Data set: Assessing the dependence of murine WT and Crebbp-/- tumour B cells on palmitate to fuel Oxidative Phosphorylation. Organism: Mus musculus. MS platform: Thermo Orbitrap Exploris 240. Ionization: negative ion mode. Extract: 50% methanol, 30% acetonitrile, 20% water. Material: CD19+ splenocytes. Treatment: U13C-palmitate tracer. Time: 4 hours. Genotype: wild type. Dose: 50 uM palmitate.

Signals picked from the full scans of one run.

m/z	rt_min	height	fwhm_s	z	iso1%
822.552	1.22	8.4e4	5	-	-
418.777	1.22	6.1e4	5	-	-
98.171	1.22	4.4e4	6	-	-
604.462	1.22	3.5e4	6	-	-
760.513	1.23	3.2e5	9	1	46
776.559	1.23	1.8e5	17	-	-
798.551	1.23	9.7e4	4	1	57
405.769	1.23	7.9e4	5	-	-
83.058	1.23	5.7e4	6	-	-
772.528	1.25	5.6e5	18	-	-
309.174	1.25	2.6e5	11	-	-
782.594	1.25	1.4e5	22	1	55
82.946	1.25	9.8e4	17	-	-
871.535	1.25	6.8e4	8	-	-
780.578	1.26	2.1e5	12	-	-
353.200	1.26	1.7e5	11	-	-
588.388	1.26	1.3e5	7	-	-
300.939	1.26	1.2e5	5	-	-
183.139	1.26	7.6e4	14	-	-
250.145	1.28	4.7e5	7	1	15
293.180	1.28	4.4e5	7	-	-
778.560	1.28	4.3e5	17	1	37
788.522	1.28	4.1e5	16	1	63
277.184	1.28	2.8e5	11	-	-
284.263	1.28	2.5e5	4	-	-
279.164	1.28	2.5e5	10	-	-
681.296	1.28	2.5e5	14	1	50
305.216	1.28	2.3e5	6	-	-
840.540	1.28	1.6e5	17	-	-
368.289	1.28	8.6e4	5	-	-
390.268	1.28	8.4e4	10	-	-
736.492	1.28	8.1e4	6	-	-
339.200	1.29	6.3e5	14	1	22
297.153	1.29	6.1e5	11	1	21
871.591	1.29	5.6e5	19	-	-
854.592	1.29	5.3e5	19	1	40
714.508	1.29	5.0e5	17	1	46
291.200	1.29	3.9e5	11	-	-
740.525	1.29	3.8e5	14	1	51
339.254	1.29	3.8e5	11	-	-
656.425	1.29	3.8e5	14	1	28
473.283	1.29	3.7e5	13	-	-
751.548	1.29	3.5e5	17	1	35
775.548	1.29	3.0e5	18	-	-
378.291	1.29	2.5e5	12	-	-
279.233	1.29	2.3e5	11	-	-
653.301	1.29	2.1e5	10	-	-
395.244	1.29	2.0e5	12	-	-
894.586	1.29	1.7e5	5	-	-
848.595	1.29	1.7e5	18	-	-
77.477	1.29	1.6e5	10	-	-
872.569	1.29	1.2e5	9	-	-
85.172	1.29	1.2e5	18	-	-
882.608	1.29	1.2e5	10	-	-
777.562	1.29	1.2e5	15	-	-
321.174	1.29	1.2e5	8	-	-
269.280	1.29	1.1e5	10	-	-
720.498	1.29	1.1e5	7	-	-
239.129	1.29	1.1e5	5	-	-
447.134	1.29	9.3e4	5	-	-
309.280	1.29	8.4e4	6	-	-
80.280	1.29	8.1e4	12	-	-
362.237	1.31	3.7e5	9	-	-
795.557	1.31	2.4e5	17	-	-
311.099	1.31	2.4e5	12	-	-
297.280	1.31	2.2e5	16	-	-
794.507	1.31	2.0e5	15	-	-
796.522	1.31	1.9e5	17	-	-
852.576	1.31	1.7e5	17	-	-
283.284	1.31	1.6e5	4	-	-
829.579	1.31	1.6e5	4	-	-
397.227	1.31	1.2e5	6	-	-
199.170	1.32	7.0e5	9	-	-
858.609	1.32	5.9e5	17	1	28
297.244	1.32	4.1e5	17	1	28
834.609	1.32	3.1e5	9	1	46
115.030	1.32	2.8e5	6	-	-
743.543	1.32	2.8e5	20	-	-
371.280	1.32	2.5e5	10	-	-
293.176	1.32	2.0e5	9	-	-
195.070	1.32	1.8e5	6	-	-
878.592	1.32	1.4e5	17	-	-
373.045	1.32	1.2e5	14	-	-
732.577	1.32	1.1e5	14	-	-
303.233	1.32	1.0e5	9	-	-
283.251	1.34	5.6e5	16	-	-
754.561	1.34	3.5e5	17	-	-
375.275	1.34	3.2e5	12	-	-
271.228	1.34	2.8e5	13	-	-
400.307	1.34	2.4e5	15	-	-
716.524	1.34	2.1e5	14	-	-
356.280	1.34	2.0e5	6	-	-
641.572	1.34	2.0e5	9	-	-
258.243	1.34	1.9e5	16	-	-
269.212	1.34	1.7e5	77	-	-
585.510	1.34	1.6e5	9	-	-
698.513	1.34	1.6e5	19	-	-
255.205	1.34	1.4e5	10	-	-
890.554	1.34	1.2e5	7	-	-
319.231	1.34	1.0e5	13	-	-
685.543	1.35	6.7e5	14	-	-
866.556	1.35	5.6e5	17	1	51
774.544	1.35	5.0e5	22	-	-
389.291	1.35	4.6e5	12	1	24
403.306	1.35	4.6e5	15	-	-
367.285	1.35	4.6e5	10	-	-
139.007	1.35	4.5e5	31	-	-
845.575	1.35	4.2e5	18	-	-
417.322	1.35	3.0e5	16	-	-
313.079	1.35	2.9e5	13	-	-
373.296	1.35	2.9e5	6	-	-
816.539	1.35	2.6e5	15	-	-
712.578	1.35	2.4e5	12	-	-
826.663	1.35	2.4e5	18	-	-
307.159	1.35	2.0e5	12	-	-
373.277	1.35	2.0e5	17	-	-
433.155	1.35	1.9e5	11	-	-
810.609	1.35	1.8e5	8	-	-
613.541	1.35	1.7e5	11	-	-
779.491	1.35	1.6e5	10	-	-
315.254	1.35	1.5e5	13	-	-
457.226	1.35	1.5e5	17	-	-
367.358	1.35	1.4e5	17	-	-
240.059	1.35	1.4e5	15	-	-
671.267	1.35	1.2e5	6	-	-
340.257	1.35	1.2e5	7	-	-
224.057	1.35	1.2e5	5	-	-
203.086	1.35	1.0e5	9	-	-
895.589	1.35	9.8e4	11	-	-
781.580	1.35	8.0e4	6	-	-
284.263	1.37	6.1e5	12	-	-
741.606	1.37	4.1e5	17	1	51
414.200	1.37	3.4e5	14	-	-
599.320	1.37	3.4e5	9	-	-
418.317	1.37	2.6e5	8	-	-
299.259	1.37	2.2e5	14	1	34
339.327	1.37	2.1e5	17	-	-
70.816	1.37	2.1e5	15	-	-
872.596	1.37	1.9e5	20	-	-
223.110	1.37	1.7e5	6	-	-
401.088	1.37	1.6e5	6	-	-
385.178	1.37	1.6e5	11	-	-
689.584	1.37	1.6e5	13	-	-
857.606	1.37	1.5e5	12	-	-
421.309	1.37	1.4e5	14	-	-
300.026	1.37	1.1e5	16	-	-
528.273	1.37	1.1e5	14	-	-
90.951	1.37	9.9e4	15	-	-
93.618	1.37	8.9e4	14	-	-
71.067	1.37	6.9e4	10	-	-
742.540	1.39	6.6e5	20	-	-
806.592	1.39	5.0e5	18	1	57
659.547	1.39	4.8e5	11	1	60
794.554	1.39	4.0e5	20	-	-
171.139	1.39	3.9e5	8	-	-
828.576	1.39	3.0e5	9	-	-
420.297	1.39	2.9e5	9	-	-
373.259	1.39	2.7e5	6	-	-
700.529	1.39	2.7e5	9	-	-
401.308	1.39	2.4e5	17	-	-
226.929	1.39	2.1e5	16	-	-
209.095	1.39	2.0e5	4	-	-
824.647	1.39	2.0e5	17	-	-
242.221	1.39	1.9e5	12	-	-
136.991	1.39	1.9e5	30	-	-
804.576	1.39	1.8e5	18	-	-
77.285	1.39	1.8e5	14	-	-
342.135	1.39	1.7e5	7	-	-
165.058	1.39	1.7e5	37	-	-
71.067	1.39	1.7e5	10	-	-
684.547	1.39	1.5e5	8	-	-
751.626	1.39	1.3e5	10	-	-
726.544	1.39	1.1e5	9	-	-
194.119	1.39	1.1e5	20	-	-
145.051	1.39	1.1e5	18	-	-
247.137	1.39	1.1e5	18	-	-
114.020	1.39	1.1e5	6	-	-
461.160	1.39	1.0e5	23	-	-
277.145	1.39	9.7e4	13	-	-
483.223	1.39	9.4e4	15	-	-
140.072	1.39	9.3e4	16	-	-
753.561	1.39	8.6e4	14	-	-
210.077	1.39	8.6e4	16	-	-
77.397	1.39	6.8e4	9	-	-
203.082	1.40	7.0e5	17	-	-
715.610	1.40	6.8e5	11	1	55
401.291	1.40	3.8e5	16	1	30
255.252	1.40	2.7e5	7	-	-
372.275	1.40	2.6e5	14	-	-
404.310	1.40	1.4e5	14	-	-
307.166	1.40	1.4e5	21	-	-
817.543	1.40	1.2e5	18	-	-
383.297	1.40	1.1e5	20	-	-
892.570	1.40	1.1e5	21	-	-
429.195	1.40	1.1e5	17	-	-
362.267	1.40	1.0e5	11	-	-
100.040	1.40	1.0e5	6	-	-
299.202	1.40	1.0e5	16	-	-
224.028	1.40	9.4e4	17	-	-
836.625	1.42	6.0e5	20	1	31
